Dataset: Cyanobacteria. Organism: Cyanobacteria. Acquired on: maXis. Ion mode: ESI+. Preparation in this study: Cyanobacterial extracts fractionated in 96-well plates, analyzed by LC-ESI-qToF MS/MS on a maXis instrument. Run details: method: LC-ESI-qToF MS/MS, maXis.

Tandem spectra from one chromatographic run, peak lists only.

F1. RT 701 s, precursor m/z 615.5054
| m/z | rel. int. |
|---|---|
| 124.112 | 48 |
| 140.996 | 50 |
| 257.316 | 46 |
| 273.161 | 42 |
| 289.266 | 65 |
| 391.366 | 40 |
| 415.359 | 51 |
| 421.827 | 41 |
| 426.023 | 51 |
| 431.030 | 46 |
| 433.153 | 49 |
| 452.869 | 44 |
| 494.711 | 40 |
| 525.674 | 43 |
| 529.574 | 42 |
| 539.386 | 40 |
| 568.582 | 43 |
| 582.541 | 54 |
| 612.070 | 59 |
| 612.595 | 54 |
| 613.626 | 100 |
| 613.671 | 93 |

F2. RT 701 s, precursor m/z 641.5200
| m/z | rel. int. |
|---|---|
| 139.833 | 58 |
| 165.186 | 56 |
| 191.029 | 58 |
| 235.156 | 59 |
| 291.257 | 62 |
| 299.051 | 65 |
| 337.267 | 59 |
| 339.787 | 56 |
| 363.021 | 56 |
| 363.302 | 77 |
| 367.415 | 58 |
| 470.706 | 55 |
| 495.366 | 52 |
| 507.253 | 100 |
| 577.488 | 58 |
| 577.610 | 73 |
| 578.623 | 34 |
| 585.647 | 34 |
| 600.029 | 76 |
| 632.578 | 51 |
| 639.674 | 93 |
| 639.783 | 55 |

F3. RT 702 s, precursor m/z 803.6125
| m/z | rel. int. |
|---|---|
| 47.950 | 23 |
| 159.004 | 37 |
| 169.202 | 23 |
| 181.194 | 19 |
| 249.210 | 18 |
| 279.257 | 27 |
| 321.278 | 18 |
| 331.364 | 20 |
| 431.005 | 18 |
| 431.034 | 19 |
| 454.497 | 18 |
| 493.516 | 23 |
| 499.026 | 20 |
| 547.526 | 100 |
| 548.528 | 28 |
| 549.549 | 18 |
| 573.551 | 29 |
| 574.561 | 17 |
| 594.595 | 17 |
| 714.774 | 18 |
| 786.846 | 19 |
| 801.770 | 57 |

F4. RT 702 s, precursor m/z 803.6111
| m/z | rel. int. |
|---|---|
| 146.191 | 15 |
| 153.124 | 12 |
| 159.045 | 13 |
| 227.062 | 22 |
| 253.295 | 12 |
| 279.324 | 33 |
| 335.275 | 16 |
| 363.394 | 12 |
| 363.431 | 15 |
| 478.667 | 18 |
| 499.138 | 26 |
| 524.733 | 15 |
| 545.647 | 13 |
| 547.657 | 100 |
| 548.670 | 36 |
| 573.690 | 36 |
| 574.697 | 14 |
| 586.137 | 15 |
| 640.023 | 15 |
| 641.813 | 16 |
| 800.956 | 18 |
| 801.975 | 72 |

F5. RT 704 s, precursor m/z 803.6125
| m/z | rel. int. |
|---|---|
| 79.011 | 7 |
| 133.166 | 12 |
| 227.061 | 8 |
| 276.783 | 8 |
| 279.329 | 41 |
| 280.332 | 10 |
| 295.369 | 8 |
| 363.101 | 8 |
| 367.422 | 16 |
| 431.126 | 15 |
| 499.145 | 11 |
| 546.670 | 8 |
| 547.660 | 100 |
| 548.660 | 45 |
| 561.577 | 8 |
| 573.688 | 49 |
| 574.692 | 25 |
| 575.678 | 9 |
| 641.666 | 8 |
| 799.977 | 12 |
| 801.967 | 37 |
| 802.050 | 13 |

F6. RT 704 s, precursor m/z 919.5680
| m/z | rel. int. |
|---|---|
| 327.032 | 37 |
| 448.448 | 34 |
| 476.489 | 31 |
| 477.493 | 99 |
| 478.490 | 31 |
| 491.477 | 62 |
| 503.490 | 30 |
| 506.508 | 53 |
| 507.516 | 32 |
| 536.491 | 52 |
| 542.486 | 50 |
| 563.537 | 100 |
| 565.557 | 34 |
| 578.560 | 71 |
| 591.532 | 37 |
| 604.552 | 29 |
| 607.547 | 36 |
| 622.579 | 45 |
| 853.931 | 31 |
| 901.982 | 39 |
| 902.998 | 52 |
| 917.119 | 46 |

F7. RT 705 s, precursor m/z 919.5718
| m/z | rel. int. |
|---|---|
| 327.033 | 44 |
| 477.492 | 47 |
| 491.483 | 36 |
| 506.508 | 36 |
| 507.516 | 38 |
| 518.485 | 23 |
| 519.519 | 34 |
| 534.515 | 35 |
| 535.526 | 27 |
| 536.495 | 26 |
| 563.538 | 100 |
| 564.540 | 35 |
| 578.569 | 68 |
| 579.583 | 25 |
| 591.542 | 33 |
| 592.552 | 26 |
| 604.559 | 35 |
| 607.549 | 35 |
| 615.785 | 21 |
| 622.579 | 35 |
| 901.988 | 30 |
| 917.122 | 26 |

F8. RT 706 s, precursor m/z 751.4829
| m/z | rel. int. |
|---|---|
| 119.140 | 6 |
| 205.192 | 5 |
| 210.166 | 5 |
| 275.269 | 7 |
| 288.265 | 5 |
| 336.345 | 6 |
| 462.011 | 7 |
| 478.507 | 6 |
| 490.589 | 5 |
| 495.549 | 6 |
| 499.653 | 5 |
| 614.211 | 7 |
| 615.791 | 100 |
| 616.800 | 51 |
| 617.810 | 13 |
| 617.872 | 6 |
| 709.721 | 7 |
| 710.781 | 5 |
| 711.738 | 12 |
| 748.208 | 7 |
| 748.833 | 8 |
| 749.884 | 6 |

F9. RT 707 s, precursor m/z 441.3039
| m/z | rel. int. |
|---|---|
| 113.127 | 9 |
| 205.191 | 6 |
| 220.209 | 9 |
| 226.166 | 6 |
| 274.048 | 6 |
| 309.038 | 6 |
| 315.303 | 7 |
| 316.327 | 6 |
| 330.999 | 6 |
| 348.037 | 9 |
| 365.697 | 6 |
| 366.036 | 8 |
| 372.325 | 6 |
| 397.051 | 6 |
| 419.920 | 7 |
| 424.842 | 6 |
| 435.764 | 6 |
| 438.714 | 100 |
| 438.979 | 7 |
| 439.426 | 7 |
| 439.497 | 12 |
| 439.720 | 68 |

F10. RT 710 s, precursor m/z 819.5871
| m/z | rel. int. |
|---|---|
| 148.914 | 7 |
| 159.041 | 32 |
| 184.974 | 6 |
| 187.122 | 7 |
| 201.182 | 8 |
| 227.062 | 100 |
| 228.061 | 15 |
| 229.063 | 8 |
| 277.251 | 7 |
| 279.329 | 8 |
| 321.302 | 6 |
| 337.350 | 9 |
| 417.496 | 6 |
| 431.109 | 6 |
| 623.805 | 7 |
| 676.657 | 7 |
| 687.874 | 6 |
| 692.519 | 8 |
| 717.871 | 6 |
| 771.216 | 6 |
| 815.975 | 11 |
| 818.015 | 9 |

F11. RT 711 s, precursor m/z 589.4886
| m/z | rel. int. |
|---|---|
| 193.175 | 21 |
| 266.299 | 20 |
| 283.045 | 18 |
| 293.350 | 27 |
| 386.361 | 18 |
| 389.038 | 19 |
| 399.028 | 19 |
| 408.208 | 24 |
| 453.390 | 19 |
| 456.452 | 19 |
| 525.545 | 20 |
| 553.708 | 20 |
| 567.159 | 20 |
| 575.940 | 23 |
| 576.772 | 19 |
| 585.169 | 22 |
| 586.773 | 20 |
| 586.900 | 33 |
| 587.599 | 19 |
| 587.705 | 39 |
| 587.782 | 31 |
| 587.829 | 100 |

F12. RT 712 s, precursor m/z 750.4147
| m/z | rel. int. |
|---|---|
| 159.042 | 6 |
| 226.190 | 5 |
| 335.410 | 10 |
| 511.208 | 7 |
| 516.181 | 6 |
| 517.656 | 6 |
| 611.287 | 5 |
| 615.793 | 54 |
| 616.795 | 15 |
| 617.790 | 8 |
| 618.810 | 6 |
| 653.627 | 14 |
| 696.691 | 8 |
| 709.716 | 100 |
| 710.723 | 31 |
| 711.719 | 48 |
| 712.723 | 23 |
| 713.737 | 7 |
| 746.938 | 8 |
| 747.213 | 12 |
| 747.945 | 7 |
| 748.201 | 14 |

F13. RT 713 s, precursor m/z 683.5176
| m/z | rel. int. |
|---|---|
| 139.139 | 4 |
| 510.616 | 6 |
| 511.623 | 69 |
| 512.625 | 25 |
| 526.655 | 4 |
| 539.632 | 4 |
| 540.638 | 3 |
| 567.714 | 3 |
| 568.719 | 5 |
| 569.729 | 5 |
| 596.731 | 50 |
| 597.733 | 13 |
| 598.736 | 4 |
| 615.793 | 100 |
| 616.796 | 39 |
| 617.803 | 10 |
| 627.765 | 6 |

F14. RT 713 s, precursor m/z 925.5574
| m/z | rel. int. |
|---|---|
| 227.061 | 52 |
| 509.846 | 37 |
| 519.534 | 38 |
| 527.458 | 42 |
| 528.465 | 46 |
| 542.492 | 39 |
| 543.491 | 70 |
| 553.496 | 50 |
| 554.496 | 61 |
| 556.510 | 44 |
| 571.504 | 69 |
| 597.542 | 61 |
| 598.533 | 54 |
| 627.556 | 91 |
| 628.573 | 100 |
| 657.591 | 52 |
| 658.585 | 38 |
| 827.963 | 48 |
| 907.982 | 56 |
| 908.977 | 52 |
| 922.010 | 87 |
| 923.015 | 53 |

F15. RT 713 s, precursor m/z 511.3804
| m/z | rel. int. |
|---|---|
| 144.937 | 8 |
| 243.045 | 9 |
| 277.934 | 8 |
| 282.851 | 11 |
| 361.968 | 9 |
| 375.065 | 9 |
| 434.394 | 10 |
| 441.508 | 6 |
| 442.517 | 7 |
| 458.543 | 8 |
| 471.421 | 8 |
| 472.044 | 8 |
| 508.574 | 7 |
| 508.827 | 100 |
| 509.437 | 10 |
| 509.687 | 8 |
| 509.833 | 30 |

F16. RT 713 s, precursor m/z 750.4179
| m/z | rel. int. |
|---|---|
| 159.038 | 5 |
| 333.183 | 4 |
| 465.442 | 5 |
| 578.451 | 5 |
| 613.421 | 5 |
| 615.795 | 36 |
| 615.867 | 5 |
| 616.797 | 22 |
| 647.242 | 5 |
| 653.629 | 5 |
| 685.765 | 6 |
| 693.681 | 10 |
| 702.772 | 4 |
| 709.723 | 100 |
| 710.724 | 28 |
| 711.723 | 53 |
| 712.730 | 13 |
| 713.727 | 6 |
| 746.936 | 5 |
| 747.924 | 5 |
| 748.203 | 10 |
| 748.866 | 6 |

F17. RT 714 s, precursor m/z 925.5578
| m/z | rel. int. |
|---|---|
| 146.187 | 38 |
| 227.062 | 42 |
| 263.255 | 46 |
| 519.479 | 39 |
| 541.490 | 33 |
| 542.490 | 100 |
| 543.494 | 31 |
| 553.479 | 39 |
| 569.506 | 41 |
| 570.538 | 39 |
| 597.532 | 70 |
| 616.777 | 32 |
| 627.559 | 31 |
| 628.565 | 32 |
| 658.576 | 33 |
| 683.618 | 39 |
| 827.971 | 32 |
| 907.962 | 43 |
| 908.987 | 43 |
| 922.010 | 44 |
| 922.449 | 31 |
| 923.029 | 35 |

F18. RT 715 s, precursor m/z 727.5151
| m/z | rel. int. |
|---|---|
| 227.064 | 5 |
| 590.775 | 4 |
| 685.767 | 100 |
| 686.767 | 38 |
| 686.843 | 3 |
| 687.770 | 10 |
| 688.781 | 3 |

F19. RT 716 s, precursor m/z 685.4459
| m/z | rel. int. |
|---|---|
| 257.274 | 4 |
| 510.613 | 5 |
| 511.621 | 100 |
| 512.625 | 34 |
| 513.627 | 10 |
| 526.650 | 8 |
| 539.632 | 3 |
| 568.719 | 8 |
| 569.724 | 8 |
| 596.727 | 53 |
| 597.732 | 27 |
| 598.733 | 8 |
| 615.791 | 54 |
| 616.793 | 19 |
| 617.799 | 4 |
| 627.759 | 6 |
| 628.762 | 4 |
| 683.850 | 20 |

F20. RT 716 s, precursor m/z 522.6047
| m/z | rel. int. |
|---|---|
| 193.886 | 34 |
| 227.062 | 35 |
| 251.238 | 53 |
| 252.999 | 38 |
| 331.011 | 24 |
| 349.411 | 38 |
| 359.026 | 36 |
| 447.523 | 43 |
| 455.544 | 42 |
| 464.751 | 27 |
| 489.049 | 41 |
| 519.736 | 34 |
| 519.833 | 28 |
| 520.081 | 41 |
| 520.832 | 100 |
| 520.889 | 52 |

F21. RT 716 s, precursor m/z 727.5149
| m/z | rel. int. |
|---|---|
| 159.039 | 5 |
| 439.528 | 4 |
| 585.727 | 3 |
| 589.764 | 4 |
| 590.772 | 3 |
| 685.762 | 100 |
| 686.770 | 57 |
| 687.777 | 11 |
| 688.776 | 6 |
| 725.923 | 4 |

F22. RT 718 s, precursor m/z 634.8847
| m/z | rel. int. |
|---|---|
| 156.873 | 11 |
| 159.041 | 21 |
| 227.060 | 72 |
| 295.329 | 11 |
| 296.034 | 12 |
| 363.100 | 100 |
| 364.105 | 19 |
| 371.340 | 10 |
| 431.120 | 39 |
| 432.117 | 15 |
| 482.779 | 12 |
| 500.179 | 12 |
| 511.836 | 11 |
| 523.450 | 10 |
| 563.727 | 15 |
| 565.737 | 14 |
| 570.653 | 14 |
| 595.747 | 12 |
| 596.767 | 11 |
| 601.804 | 12 |
| 631.705 | 14 |
| 632.767 | 13 |

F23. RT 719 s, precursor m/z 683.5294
| m/z | rel. int. |
|---|---|
| 257.276 | 6 |
| 285.283 | 6 |
| 431.120 | 3 |
| 510.609 | 6 |
| 511.618 | 100 |
| 512.621 | 29 |
| 513.624 | 6 |
| 539.632 | 6 |
| 539.669 | 7 |
| 540.638 | 7 |
| 541.642 | 3 |
| 567.703 | 3 |
| 568.723 | 5 |
| 569.724 | 12 |
| 571.645 | 4 |
| 581.692 | 3 |
| 596.725 | 55 |
| 597.728 | 29 |
| 615.787 | 56 |
| 616.790 | 25 |
| 617.794 | 7 |
| 627.753 | 7 |

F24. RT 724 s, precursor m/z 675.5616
| m/z | rel. int. |
|---|---|
| 146.185 | 10 |
| 189.215 | 11 |
| 201.053 | 11 |
| 222.266 | 11 |
| 227.061 | 10 |
| 233.751 | 10 |
| 235.242 | 20 |
| 237.224 | 10 |
| 263.286 | 100 |
| 264.288 | 16 |
| 265.290 | 12 |
| 267.832 | 11 |
| 315.237 | 10 |
| 333.816 | 10 |
| 347.416 | 23 |
| 350.430 | 10 |
| 380.463 | 13 |
| 431.123 | 10 |
| 545.726 | 10 |
| 578.748 | 11 |
| 673.823 | 13 |
| 673.872 | 16 |

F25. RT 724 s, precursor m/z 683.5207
| m/z | rel. int. |
|---|---|
| 229.223 | 8 |
| 267.259 | 8 |
| 285.288 | 9 |
| 467.552 | 10 |
| 499.546 | 8 |
| 510.607 | 9 |
| 511.614 | 93 |
| 512.624 | 38 |
| 513.628 | 13 |
| 540.608 | 8 |
| 567.702 | 9 |
| 569.651 | 10 |
| 571.668 | 11 |
| 596.722 | 43 |
| 597.724 | 10 |
| 615.676 | 8 |
| 615.785 | 100 |
| 616.789 | 51 |
| 617.794 | 16 |
| 630.780 | 8 |
| 663.761 | 10 |
| 680.818 | 10 |

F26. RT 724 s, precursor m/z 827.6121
| m/z | rel. int. |
|---|---|
| 161.176 | 37 |
| 227.061 | 84 |
| 277.304 | 46 |
| 291.330 | 34 |
| 295.075 | 37 |
| 431.111 | 52 |
| 495.664 | 34 |
| 549.682 | 46 |
| 552.675 | 43 |
| 555.311 | 34 |
| 561.691 | 37 |
| 571.672 | 71 |
| 571.905 | 36 |
| 573.688 | 100 |
| 672.819 | 39 |
| 691.855 | 48 |
| 764.958 | 40 |
| 765.123 | 36 |
| 806.807 | 36 |
| 823.995 | 48 |
| 825.902 | 46 |
| 826.008 | 53 |

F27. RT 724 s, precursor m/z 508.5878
| m/z | rel. int. |
|---|---|
| 155.137 | 48 |
| 224.983 | 41 |
| 227.067 | 43 |
| 265.255 | 41 |
| 321.956 | 48 |
| 323.978 | 38 |
| 404.284 | 54 |
| 441.500 | 100 |
| 470.389 | 43 |
| 475.507 | 46 |
| 475.693 | 53 |
| 490.042 | 46 |
| 501.510 | 62 |
| 503.487 | 39 |
| 505.584 | 32 |
| 506.714 | 36 |
| 506.765 | 34 |
| 506.812 | 46 |

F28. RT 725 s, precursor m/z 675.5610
| m/z | rel. int. |
|---|---|
| 147.150 | 8 |
| 159.045 | 8 |
| 165.131 | 7 |
| 184.205 | 9 |
| 207.229 | 7 |
| 235.242 | 13 |
| 236.245 | 9 |
| 250.792 | 8 |
| 263.288 | 100 |
| 264.292 | 17 |
| 265.270 | 8 |
| 301.095 | 7 |
| 347.413 | 10 |
| 348.424 | 17 |
| 374.423 | 7 |
| 393.458 | 9 |
| 397.298 | 8 |
| 405.110 | 7 |
| 504.676 | 9 |
| 533.643 | 8 |
| 587.702 | 7 |
| 629.841 | 10 |

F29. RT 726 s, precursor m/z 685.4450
| m/z | rel. int. |
|---|---|
| 139.137 | 5 |
| 140.815 | 3 |
| 159.040 | 5 |
| 173.921 | 4 |
| 214.255 | 3 |
| 227.059 | 6 |
| 511.620 | 45 |
| 512.624 | 13 |
| 538.655 | 3 |
| 539.641 | 5 |
| 541.630 | 5 |
| 567.720 | 5 |
| 569.720 | 3 |
| 596.729 | 22 |
| 597.728 | 15 |
| 598.728 | 4 |
| 615.790 | 100 |
| 616.797 | 45 |
| 617.802 | 9 |
| 627.761 | 4 |
| 637.784 | 5 |
| 683.846 | 9 |

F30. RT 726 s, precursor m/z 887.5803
| m/z | rel. int. |
|---|---|
| 295.078 | 29 |
| 473.459 | 37 |
| 487.487 | 19 |
| 515.492 | 55 |
| 516.495 | 25 |
| 531.494 | 12 |
| 533.507 | 12 |
| 547.526 | 17 |
| 549.510 | 22 |
| 551.518 | 13 |
| 575.540 | 100 |
| 576.544 | 40 |
| 592.551 | 16 |
| 593.555 | 23 |
| 594.567 | 12 |
| 608.552 | 23 |
| 609.560 | 29 |
| 610.565 | 34 |
| 611.570 | 20 |
| 869.977 | 16 |
| 870.985 | 15 |
| 885.985 | 12 |

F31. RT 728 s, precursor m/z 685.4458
| m/z | rel. int. |
|---|---|
| 511.622 | 29 |
| 512.622 | 15 |
| 513.626 | 8 |
| 596.726 | 12 |
| 597.733 | 10 |
| 615.788 | 100 |
| 616.792 | 49 |
| 683.847 | 8 |

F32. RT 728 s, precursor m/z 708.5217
| m/z | rel. int. |
|---|---|
| 229.061 | 8 |
| 307.268 | 9 |
| 327.237 | 9 |
| 383.383 | 8 |
| 439.412 | 16 |
| 440.411 | 11 |
| 495.503 | 100 |
| 496.506 | 28 |
| 496.792 | 9 |
| 537.472 | 8 |
| 551.592 | 49 |
| 552.586 | 24 |
| 553.596 | 9 |
| 607.680 | 13 |
| 608.680 | 11 |
| 641.467 | 11 |
| 641.812 | 24 |
| 663.774 | 83 |
| 664.771 | 41 |
| 665.777 | 11 |
| 706.816 | 14 |
| 706.885 | 10 |

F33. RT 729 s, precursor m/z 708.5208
| m/z | rel. int. |
|---|---|
| 227.065 | 8 |
| 383.321 | 10 |
| 439.415 | 24 |
| 440.418 | 15 |
| 452.733 | 7 |
| 495.505 | 100 |
| 496.508 | 37 |
| 497.511 | 21 |
| 507.874 | 7 |
| 551.592 | 64 |
| 552.597 | 20 |
| 553.613 | 9 |
| 607.680 | 25 |
| 608.695 | 9 |
| 641.825 | 40 |
| 642.824 | 14 |
| 663.775 | 83 |
| 664.785 | 43 |
| 665.776 | 16 |
| 666.107 | 7 |
| 706.838 | 9 |
| 706.935 | 7 |

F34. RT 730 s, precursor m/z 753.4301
| m/z | rel. int. |
|---|---|
| 201.150 | 7 |
| 228.062 | 7 |
| 265.335 | 9 |
| 321.009 | 7 |
| 587.165 | 8 |
| 615.795 | 31 |
| 616.794 | 21 |
| 625.830 | 7 |
| 659.802 | 7 |
| 669.817 | 7 |
| 685.769 | 100 |
| 686.761 | 36 |
| 686.887 | 10 |
| 687.771 | 12 |
| 693.680 | 10 |
| 703.768 | 7 |
| 709.729 | 53 |
| 710.725 | 55 |
| 711.718 | 26 |
| 712.731 | 16 |
| 713.740 | 9 |
| 751.871 | 16 |

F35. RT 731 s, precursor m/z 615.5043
| m/z | rel. int. |
|---|---|
| 95.109 | 81 |
| 158.997 | 81 |
| 227.008 | 68 |
| 341.048 | 68 |
| 384.361 | 59 |
| 571.269 | 75 |
| 580.752 | 61 |
| 585.521 | 61 |
| 601.656 | 59 |
| 604.604 | 75 |
| 606.686 | 64 |
| 611.545 | 100 |
| 612.077 | 83 |
| 613.522 | 41 |
| 613.664 | 66 |

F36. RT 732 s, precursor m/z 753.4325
| m/z | rel. int. |
|---|---|
| 94.091 | 8 |
| 293.276 | 7 |
| 315.128 | 7 |
| 365.397 | 7 |
| 447.978 | 7 |
| 494.677 | 7 |
| 610.679 | 7 |
| 613.042 | 7 |
| 615.638 | 30 |
| 616.657 | 10 |
| 617.636 | 9 |
| 685.596 | 100 |
| 685.852 | 7 |
| 686.610 | 12 |
| 687.603 | 12 |
| 709.551 | 22 |
| 710.545 | 29 |
| 711.548 | 36 |
| 712.563 | 15 |
| 713.579 | 9 |
| 713.659 | 11 |
| 750.686 | 8 |

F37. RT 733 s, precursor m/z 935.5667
| m/z | rel. int. |
|---|---|
| 226.951 | 16 |
| 274.139 | 10 |
| 277.141 | 11 |
| 277.174 | 17 |
| 294.935 | 9 |
| 476.257 | 20 |
| 503.242 | 100 |
| 504.249 | 48 |
| 505.245 | 24 |
| 520.250 | 25 |
| 534.221 | 11 |
| 545.243 | 11 |
| 606.282 | 25 |
| 607.265 | 30 |
| 651.323 | 9 |
| 675.288 | 9 |
| 676.307 | 12 |
| 693.291 | 47 |
| 694.292 | 16 |
| 887.563 | 10 |
| 904.513 | 10 |
| 933.566 | 16 |

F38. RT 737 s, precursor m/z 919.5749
| m/z | rel. int. |
|---|---|
| 227.059 | 42 |
| 511.451 | 30 |
| 518.474 | 27 |
| 527.456 | 91 |
| 535.478 | 38 |
| 536.496 | 61 |
| 537.501 | 46 |
| 545.499 | 30 |
| 553.479 | 43 |
| 574.523 | 31 |
| 589.557 | 42 |
| 595.542 | 100 |
| 607.539 | 53 |
| 608.548 | 40 |
| 641.597 | 32 |
| 675.635 | 30 |
| 869.941 | 36 |
| 901.969 | 41 |
| 902.025 | 28 |
| 905.992 | 30 |
| 907.961 | 44 |
| 918.003 | 52 |

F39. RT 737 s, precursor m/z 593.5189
| m/z | rel. int. |
|---|---|
| 184.976 | 26 |
| 195.185 | 30 |
| 231.038 | 42 |
| 252.999 | 25 |
| 273.005 | 32 |
| 305.261 | 28 |
| 329.401 | 36 |
| 363.106 | 30 |
| 387.122 | 34 |
| 461.486 | 32 |
| 493.777 | 28 |
| 540.642 | 27 |
| 541.911 | 26 |
| 545.262 | 27 |
| 553.714 | 28 |
| 557.609 | 32 |
| 562.622 | 35 |
| 575.784 | 25 |
| 590.669 | 26 |
| 590.760 | 82 |
| 590.804 | 31 |
| 591.772 | 100 |

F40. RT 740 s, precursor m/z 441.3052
| m/z | rel. int. |
|---|---|
| 210.071 | 16 |
| 218.206 | 20 |
| 227.057 | 17 |
| 227.082 | 16 |
| 234.278 | 17 |
| 253.064 | 16 |
| 266.772 | 20 |
| 287.269 | 20 |
| 309.281 | 17 |
| 315.309 | 20 |
| 329.405 | 18 |
| 371.425 | 16 |
| 386.472 | 18 |
| 388.875 | 19 |
| 417.151 | 22 |
| 438.001 | 20 |
| 438.438 | 22 |
| 438.708 | 100 |
| 438.964 | 16 |
| 439.260 | 17 |
| 439.519 | 21 |
| 439.713 | 50 |

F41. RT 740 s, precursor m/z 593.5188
| m/z | rel. int. |
|---|---|
| 193.100 | 52 |
| 227.058 | 50 |
| 279.345 | 56 |
| 321.014 | 74 |
| 323.323 | 55 |
| 335.806 | 51 |
| 346.666 | 54 |
| 355.439 | 46 |
| 363.103 | 45 |
| 371.282 | 49 |
| 423.085 | 48 |
| 441.508 | 56 |
| 457.050 | 52 |
| 492.803 | 56 |
| 551.856 | 49 |
| 553.616 | 59 |
| 553.724 | 54 |
| 555.721 | 46 |
| 590.679 | 100 |
| 590.820 | 54 |
| 591.657 | 56 |
| 591.777 | 55 |

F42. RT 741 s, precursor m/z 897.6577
| m/z | rel. int. |
|---|---|
| 217.030 | 22 |
| 227.059 | 28 |
| 503.483 | 25 |
| 505.464 | 32 |
| 515.495 | 22 |
| 519.495 | 30 |
| 520.493 | 40 |
| 547.527 | 30 |
| 548.532 | 26 |
| 565.507 | 34 |
| 575.538 | 32 |
| 591.540 | 63 |
| 591.599 | 26 |
| 592.547 | 23 |
| 593.554 | 30 |
| 604.547 | 23 |
| 606.571 | 51 |
| 661.620 | 65 |
| 825.909 | 24 |
| 869.969 | 100 |
| 870.961 | 36 |
| 885.976 | 43 |

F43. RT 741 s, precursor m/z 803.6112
| m/z | rel. int. |
|---|---|
| 64.914 | 15 |
| 136.179 | 32 |
| 146.187 | 100 |
| 159.041 | 26 |
| 227.059 | 82 |
| 279.325 | 21 |
| 363.100 | 54 |
| 431.121 | 58 |
| 499.142 | 47 |
| 547.658 | 19 |
| 548.661 | 20 |
| 567.158 | 30 |
| 573.680 | 24 |
| 635.180 | 37 |
| 699.876 | 15 |
| 703.202 | 15 |
| 733.920 | 20 |
| 735.866 | 14 |
| 735.915 | 15 |
| 771.195 | 18 |
| 771.942 | 19 |
| 802.045 | 30 |

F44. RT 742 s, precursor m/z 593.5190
| m/z | rel. int. |
|---|---|
| 143.178 | 69 |
| 159.040 | 61 |
| 227.064 | 60 |
| 279.329 | 81 |
| 315.354 | 60 |
| 319.110 | 82 |
| 366.373 | 82 |
| 369.371 | 69 |
| 399.377 | 60 |
| 459.108 | 63 |
| 492.784 | 100 |
| 510.819 | 84 |
| 511.751 | 74 |
| 520.835 | 73 |
| 536.821 | 60 |
| 555.731 | 60 |
| 559.902 | 64 |
| 577.793 | 66 |
| 590.912 | 82 |
| 591.692 | 84 |
| 591.787 | 95 |
| 591.888 | 63 |

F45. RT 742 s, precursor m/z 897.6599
| m/z | rel. int. |
|---|---|
| 227.058 | 33 |
| 235.244 | 32 |
| 363.106 | 31 |
| 492.483 | 51 |
| 505.463 | 47 |
| 515.486 | 34 |
| 519.494 | 37 |
| 520.499 | 66 |
| 575.537 | 82 |
| 591.542 | 76 |
| 604.560 | 36 |
| 605.558 | 47 |
| 606.570 | 78 |
| 624.552 | 39 |
| 661.615 | 46 |
| 825.926 | 46 |
| 869.970 | 100 |
| 885.974 | 54 |
| 886.997 | 33 |
| 895.958 | 36 |
| 896.035 | 47 |
| 896.081 | 31 |

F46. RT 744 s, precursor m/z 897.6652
| m/z | rel. int. |
|---|---|
| 227.063 | 30 |
| 459.452 | 34 |
| 460.450 | 42 |
| 503.485 | 33 |
| 505.499 | 53 |
| 519.481 | 57 |
| 520.493 | 84 |
| 545.508 | 26 |
| 546.528 | 27 |
| 547.531 | 31 |
| 548.534 | 27 |
| 575.544 | 59 |
| 591.545 | 32 |
| 593.558 | 72 |
| 606.575 | 49 |
| 635.590 | 24 |
| 661.623 | 35 |
| 869.975 | 100 |
| 870.962 | 36 |
| 871.972 | 28 |
| 885.970 | 71 |
| 895.955 | 35 |

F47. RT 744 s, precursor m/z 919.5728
| m/z | rel. int. |
|---|---|
| 227.059 | 10 |
| 476.490 | 10 |
| 503.480 | 15 |
| 505.496 | 11 |
| 531.493 | 23 |
| 532.485 | 10 |
| 559.500 | 20 |
| 563.532 | 10 |
| 591.542 | 100 |
| 592.549 | 41 |
| 593.553 | 18 |
| 595.540 | 22 |
| 659.601 | 18 |
| 677.618 | 34 |
| 678.625 | 13 |
| 832.948 | 19 |
| 873.961 | 12 |
| 874.975 | 11 |
| 875.986 | 17 |
| 876.967 | 11 |
| 877.998 | 9 |
| 918.022 | 22 |

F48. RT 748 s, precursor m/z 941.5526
| m/z | rel. int. |
|---|---|
| 159.038 | 66 |
| 227.061 | 54 |
| 277.312 | 46 |
| 363.102 | 81 |
| 363.388 | 63 |
| 431.120 | 43 |
| 526.491 | 40 |
| 567.180 | 30 |
| 581.490 | 63 |
| 585.508 | 41 |
| 639.570 | 52 |
| 672.824 | 32 |
| 674.583 | 36 |
| 699.612 | 100 |
| 700.620 | 58 |
| 701.616 | 31 |
| 703.207 | 34 |
| 771.211 | 37 |
| 842.986 | 30 |
| 910.953 | 35 |
| 923.980 | 53 |
| 924.977 | 34 |

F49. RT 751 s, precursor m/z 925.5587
| m/z | rel. int. |
|---|---|
| 527.460 | 68 |
| 528.462 | 35 |
| 537.486 | 17 |
| 539.502 | 32 |
| 540.502 | 19 |
| 541.483 | 48 |
| 542.491 | 100 |
| 543.496 | 44 |
| 551.504 | 27 |
| 552.516 | 19 |
| 555.499 | 29 |
| 556.509 | 12 |
| 569.526 | 13 |
| 570.532 | 22 |
| 597.537 | 40 |
| 598.534 | 23 |
| 627.560 | 40 |
| 628.570 | 32 |
| 629.571 | 22 |
| 657.579 | 19 |
| 907.973 | 50 |
| 908.970 | 49 |

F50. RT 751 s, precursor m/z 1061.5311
| m/z | rel. int. |
|---|---|
| 366.128 | 8 |
| 431.117 | 15 |
| 439.718 | 8 |
| 456.286 | 9 |
| 471.508 | 8 |
| 497.732 | 9 |
| 540.517 | 10 |
| 542.489 | 10 |
| 543.498 | 13 |
| 551.531 | 13 |
| 597.550 | 14 |
| 598.527 | 11 |
| 628.579 | 18 |
| 645.167 | 9 |
| 660.811 | 9 |
| 727.566 | 12 |
| 907.979 | 16 |
| 908.987 | 11 |
| 915.940 | 8 |
| 925.987 | 100 |
| 926.993 | 32 |
| 928.004 | 11 |
